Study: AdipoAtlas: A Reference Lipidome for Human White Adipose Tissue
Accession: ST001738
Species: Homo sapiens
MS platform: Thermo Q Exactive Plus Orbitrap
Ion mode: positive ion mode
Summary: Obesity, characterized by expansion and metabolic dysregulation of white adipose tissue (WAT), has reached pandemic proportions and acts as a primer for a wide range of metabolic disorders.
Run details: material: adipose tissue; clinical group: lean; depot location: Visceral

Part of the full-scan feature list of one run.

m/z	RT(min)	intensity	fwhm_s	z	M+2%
564.822	7.58	6.8e5	5	2	-
496.305	7.58	6.5e5	8	-	-
158.154	7.58	6.5e5	15	1	-
541.334	7.58	6.5e5	4	-	-
222.055	7.58	4.8e5	3	-	-
542.809	7.58	4.8e5	4	1	-
161.082	7.61	1.2e6	4	-	-
186.996	7.62	2.9e6	2	-	-
268.999	7.62	2.2e6	3	1	-
789.685	7.62	2.0e6	6	1	11
202.975	7.62	7.9e5	5	-	-
284.973	7.62	7.6e5	9	-	-
164.921	7.62	7.3e5	3	-	-
817.718	7.62	5.3e5	3	1	15
202.970	7.62	5.1e5	10	-	-
761.654	7.63	1.8e6	3	1	11
829.533	7.63	5.8e5	3	2	-
758.570	7.63	5.2e5	2	1	-
165.077	7.64	9.7e5	4	-	-
223.064	7.65	6.5e5	5	-	-
231.117	7.66	2.0e6	4	-	-
151.098	7.69	1.9e6	3	-	-
165.114	7.69	1.3e6	9	-	-
833.651	7.70	1.8e6	4	1	-
186.996	7.70	1.6e6	2	-	-
425.312	7.70	9.4e5	4	2	-
184.074	7.70	8.2e5	2	-	-
584.357	7.70	7.9e5	6	2	-
841.717	7.70	7.4e5	4	1	-
851.642	7.70	7.1e5	5	1	-
755.604	7.70	4.9e5	4	-	-
216.086	7.71	3.6e6	54	-	-
212.074	7.73	3.0e6	56	-	-
161.082	7.73	1.3e6	4	1	-
165.077	7.73	1.2e6	3	-	-
179.093	7.73	1.2e6	5	-	-
223.064	7.73	8.1e5	4	-	-
167.093	7.73	7.2e5	7	-	-
181.109	7.73	6.7e5	5	1	-
184.074	7.73	6.5e5	2	-	-
